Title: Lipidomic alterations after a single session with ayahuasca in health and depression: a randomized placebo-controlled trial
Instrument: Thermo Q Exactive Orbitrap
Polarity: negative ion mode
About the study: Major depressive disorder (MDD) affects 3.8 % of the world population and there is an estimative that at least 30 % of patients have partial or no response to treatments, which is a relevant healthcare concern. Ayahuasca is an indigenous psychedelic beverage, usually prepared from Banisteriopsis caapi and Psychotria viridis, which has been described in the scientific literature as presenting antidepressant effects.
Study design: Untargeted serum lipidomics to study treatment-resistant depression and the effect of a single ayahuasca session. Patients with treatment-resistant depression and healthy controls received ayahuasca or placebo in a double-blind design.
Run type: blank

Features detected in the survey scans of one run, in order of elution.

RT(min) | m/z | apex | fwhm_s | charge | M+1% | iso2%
13.18 | 466.310 | 6.3e6 | 24 | - | - | -
13.18 | 353.014 | 1.5e6 | 24 | 1 | 24 | -
13.18 | 467.305 | 1.2e6 | 24 | - | - | -
13.18 | 121.944 | 9.6e5 | 27 | - | - | -
13.18 | 170.911 | 5.6e5 | 26 | - | - | -
13.20 | 159.066 | 1.4e6 | 78 | - | - | -
13.20 | 269.088 | 1.3e6 | 89 | - | - | -
13.20 | 362.982 | 8.3e5 | 13 | - | - | -
13.20 | 405.286 | 6.5e5 | 23 | 1 | 34 | -
13.20 | 520.281 | 5.0e5 | 11 | - | - | -
13.21 | 440.965 | 5.1e5 | 16 | - | - | -
13.22 | 355.010 | 6.6e5 | 24 | - | - | -
13.22 | 444.985 | 5.2e5 | 12 | - | - | -
13.23 | 219.977 | 3.7e6 | 54 | 1 | 5 | -
13.23 | 116.973 | 3.3e6 | 22 | - | - | -
13.23 | 119.947 | 2.8e6 | 31 | - | - | -
13.23 | 143.991 | 2.7e6 | 21 | - | - | -
13.24 | 465.307 | 2.1e7 | 24 | - | - | -
13.24 | 223.020 | 4.2e6 | 19 | - | - | -
13.24 | 356.965 | 2.2e6 | 19 | - | - | -
13.24 | 519.279 | 1.2e6 | 12 | - | - | -
13.24 | 118.970 | 1.2e6 | 24 | - | - | -
13.24 | 100.934 | 5.6e5 | 80 | - | - | -
13.24 | 493.339 | 4.7e5 | 23 | - | - | -
13.26 | 141.017 | 7.6e7 | 41 | - | - | -
13.26 | 387.026 | 2.1e6 | 15 | - | - | -
13.26 | 469.029 | 8.2e5 | 12 | - | - | -
13.26 | 280.979 | 7.2e5 | 15 | - | - | -
13.26 | 276.959 | 6.8e5 | 24 | - | - | -
13.26 | 143.035 | 6.6e5 | 15 | - | - | -
13.27 | 305.023 | 4.2e6 | 16 | 1 | 10 | -
13.27 | 157.051 | 2.0e6 | 15 | - | - | -
13.27 | 230.028 | 7.3e5 | 12 | - | - | -
13.28 | 145.051 | 3.9e6 | 19 | - | - | -
13.28 | 274.962 | 2.0e6 | 24 | - | - | -
13.28 | 627.018 | 8.2e5 | 13 | - | - | -
13.28 | 465.987 | 7.3e5 | 15 | - | - | -
13.29 | 545.015 | 1.9e6 | 17 | - | - | -
13.29 | 438.967 | 1.5e6 | 16 | 1 | 16 | -
13.29 | 358.962 | 8.5e5 | 14 | - | - | -
13.29 | 227.053 | 8.1e5 | 14 | - | - | -
13.30 | 192.959 | 7.3e6 | 39 | - | - | -
13.30 | 301.981 | 1.3e6 | 25 | - | - | -
13.30 | 143.021 | 6.5e5 | 23 | - | - | -
13.30 | 239.054 | 5.0e5 | 11 | - | - | -
13.31 | 463.012 | 4.8e6 | 20 | 1 | 16 | -
13.31 | 142.020 | 3.3e6 | 41 | - | - | -
13.31 | 194.956 | 2.4e6 | 38 | - | - | -
13.31 | 574.966 | 8.9e5 | 11 | - | - | -
13.31 | 520.970 | 7.8e5 | 16 | - | - | -
13.31 | 318.995 | 6.2e5 | 16 | - | - | -
13.31 | 178.978 | 6.1e5 | 14 | - | - | -
13.31 | 232.925 | 5.8e5 | 13 | - | - | -
13.31 | 452.294 | 4.7e5 | 17 | - | - | -
13.31 | 541.973 | 4.6e5 | 16 | - | - | -
13.33 | 383.984 | 1.2e6 | 19 | - | - | -
13.33 | 291.008 | 6.0e5 | 11 | - | - | -
13.34 | 127.001 | 3.2e6 | 17 | - | - | -
13.34 | 448.996 | 1.4e6 | 12 | - | - | -
13.34 | 400.998 | 1.2e6 | 15 | - | - | -
13.35 | 451.292 | 1.8e6 | 16 | - | - | -
13.35 | 178.943 | 5.4e5 | 12 | - | - | -
13.36 | 381.009 | 1.2e7 | 22 | - | - | -
13.36 | 352.929 | 1.3e6 | 12 | - | - | -
13.36 | 530.999 | 6.6e5 | 12 | - | - | -
13.37 | 459.970 | 7.1e5 | 15 | - | - | -
13.37 | 434.932 | 5.8e5 | 15 | - | - | -
13.37 | 254.961 | 5.1e5 | 16 | - | - | -
13.39 | 176.981 | 1.2e6 | 44 | - | - | -
13.39 | 606.986 | 8.0e5 | 12 | - | - | -
13.39 | 596.956 | 4.6e5 | 19 | - | - | -
13.40 | 284.990 | 3.2e6 | 14 | - | - | -
13.40 | 442.980 | 2.1e6 | 11 | - | - | -
13.40 | 524.983 | 1.5e6 | 12 | - | - | -
13.40 | 269.013 | 7.1e5 | 13 | - | - | -
13.40 | 514.954 | 6.8e5 | 15 | - | - | -
13.40 | 478.985 | 6.5e5 | 14 | - | - | -
13.40 | 622.004 | 5.1e5 | 14 | - | - | -
13.40 | 129.976 | 4.7e5 | 9 | - | - | -
13.41 | 366.993 | 2.5e6 | 12 | - | - | -
13.41 | 432.951 | 1.3e6 | 16 | - | - | -
13.41 | 270.926 | 7.5e5 | 9 | - | - | -
13.41 | 334.970 | 6.3e5 | 14 | - | - | -
13.41 | 301.010 | 6.3e5 | 23 | - | - | -
13.41 | 688.989 | 4.5e5 | 9 | - | - | -
13.42 | 202.987 | 1.2e7 | 22 | 1 | 6 | -
13.42 | 236.992 | 3.3e6 | 14 | 1 | 16 | 14
13.42 | 360.977 | 2.9e6 | 13 | 1 | 10 | -
13.42 | 365.031 | 1.6e6 | 21 | 1 | 20 | 19
13.42 | 377.966 | 9.1e5 | 14 | - | - | -
13.42 | 394.982 | 8.9e5 | 12 | 1 | 24 | 69
13.42 | 447.035 | 6.1e5 | 21 | - | - | -
13.42 | 650.952 | 5.2e5 | 7 | - | - | -
13.42 | 672.934 | 5.1e5 | 9 | - | - | -
13.42 | 434.948 | 4.6e5 | 19 | - | - | -
13.44 | 283.029 | 6.1e6 | 24 | 1 | 15 | 13
13.44 | 621.001 | 2.5e6 | 17 | - | - | -
13.44 | 187.010 | 2.0e6 | 15 | - | - | -
13.44 | 476.984 | 1.9e6 | 13 | 1 | 33 | -
13.44 | 350.948 | 1.6e6 | 14 | - | - | -
13.44 | 254.949 | 1.1e6 | 14 | - | - | -
13.44 | 600.969 | 9.6e5 | 7 | - | - | -
13.44 | 442.020 | 8.4e5 | 15 | - | - | -
13.44 | 352.945 | 6.8e5 | 12 | - | - | -
13.44 | 558.987 | 4.6e5 | 14 | - | - | -
13.45 | 523.021 | 1.7e6 | 12 | 1 | 31 | -
13.45 | 382.013 | 1.4e6 | 21 | - | - | -
13.45 | 344.999 | 1.3e6 | 11 | 1 | 16 | 12
13.45 | 574.950 | 9.0e5 | 8 | 1 | 43 | 35
13.45 | 656.955 | 7.4e5 | 6 | - | - | -
13.45 | 216.989 | 6.6e5 | 26 | - | - | -
13.45 | 427.002 | 6.1e5 | 10 | - | - | -
13.45 | 754.937 | 5.5e5 | 7 | - | - | -
13.45 | 518.966 | 5.4e5 | 12 | - | - | -
13.45 | 314.980 | 5.2e5 | 15 | - | - | -
13.45 | 590.939 | 4.5e5 | 8 | - | - | -
13.46 | 538.998 | 6.2e6 | 15 | 1 | 17 | -
13.46 | 568.948 | 1.5e6 | 10 | - | - | -
13.46 | 378.985 | 1.5e6 | 18 | - | - | -
13.46 | 379.004 | 7.7e5 | 11 | - | - | -
13.46 | 302.999 | 7.2e5 | 28 | - | - | -
13.46 | 472.969 | 6.1e5 | 12 | - | - | -
13.46 | 336.967 | 5.2e5 | 9 | - | - | -
13.46 | 682.972 | 5.0e5 | 10 | - | - | -
13.46 | 830.922 | 4.7e5 | 7 | - | - | -
13.47 | 299.006 | 3.2e7 | 28 | 1 | 9 | -
13.47 | 456.995 | 1.5e7 | 16 | 1 | 12 | 3
13.47 | 614.984 | 5.5e6 | 15 | 1 | 20 | -
13.47 | 219.007 | 2.7e6 | 27 | - | - | -
13.47 | 216.992 | 1.6e6 | 28 | - | - | -
13.47 | 778.991 | 8.3e5 | 12 | - | - | -
13.47 | 681.010 | 8.2e5 | 10 | 1 | 32 | 24
13.47 | 203.983 | 8.1e5 | 27 | - | - | -
13.47 | 703.004 | 7.4e5 | 17 | - | - | -
13.47 | 674.993 | 6.2e5 | 13 | - | - | -
13.47 | 217.087 | 6.0e5 | 16 | - | - | -
13.48 | 441.018 | 3.6e6 | 15 | - | - | -
13.48 | 517.004 | 3.0e6 | 15 | - | - | -
13.48 | 696.987 | 2.3e6 | 15 | 1 | 20 | 8
13.48 | 599.007 | 1.8e6 | 12 | - | - | -
13.48 | 686.569 | 9.7e5 | 3 | 1 | 43 | -
13.48 | 460.988 | 7.4e5 | 15 | - | - | -
13.48 | 443.015 | 5.4e5 | 20 | - | - | -
13.48 | 224.993 | 5.1e5 | 20 | - | - | -
13.48 | 552.970 | 5.0e5 | 12 | - | - | -
13.48 | 234.976 | 4.9e5 | 18 | - | - | -
13.48 | 605.024 | 4.7e5 | 12 | - | - | -
13.50 | 374.992 | 3.6e7 | 19 | 1 | 10 | -
13.50 | 359.015 | 1.3e7 | 15 | 1 | 21 | 13
13.50 | 217.014 | 1.8e6 | 25 | - | - | -
13.50 | 519.002 | 6.7e5 | 12 | - | - | -
13.50 | 428.915 | 5.3e5 | 10 | - | - | -
13.50 | 756.995 | 5.2e5 | 12 | - | - | -
13.51 | 201.025 | 4.2e7 | 25 | 1 | 9 | 14
13.51 | 343.037 | 1.4e6 | 15 | 1 | 31 | 26
13.51 | 690.971 | 1.2e6 | 14 | 1 | 23 | -
13.52 | 532.981 | 6.1e6 | 16 | 1 | 15 | -
13.52 | 772.974 | 1.3e6 | 12 | - | - | -
13.52 | 501.026 | 8.0e5 | 10 | 1 | 38 | -
13.52 | 854.977 | 4.7e5 | 13 | - | - | -
13.53 | 217.003 | 2.3e8 | 28 | 1 | 7 | 1
13.53 | 518.006 | 9.4e5 | 12 | - | - | -
13.53 | 376.997 | 7.5e5 | 15 | - | - | -
13.54 | 220.996 | 5.0e6 | 25 | - | - | -
13.55 | 174.992 | 5.5e5 | 24 | - | - | -
13.57 | 536.974 | 5.9e5 | 11 | - | - | -
13.65 | 264.946 | 4.6e5 | 17 | - | - | -
13.66 | 132.868 | 1.1e6 | 14 | - | - | -
13.68 | 134.865 | 7.2e5 | 15 | - | - | -
13.68 | 215.010 | 4.5e5 | 18 | - | - | -
13.76 | 276.931 | 8.3e5 | 6 | - | - | -
13.76 | 200.945 | 4.9e5 | 7 | - | - | -
13.78 | 194.928 | 9.0e5 | 6 | - | - | -
13.79 | 254.949 | 8.9e5 | 7 | - | - | -
13.81 | 146.966 | 2.0e7 | 12 | - | - | -
13.84 | 167.932 | 4.4e6 | 13 | - | - | -
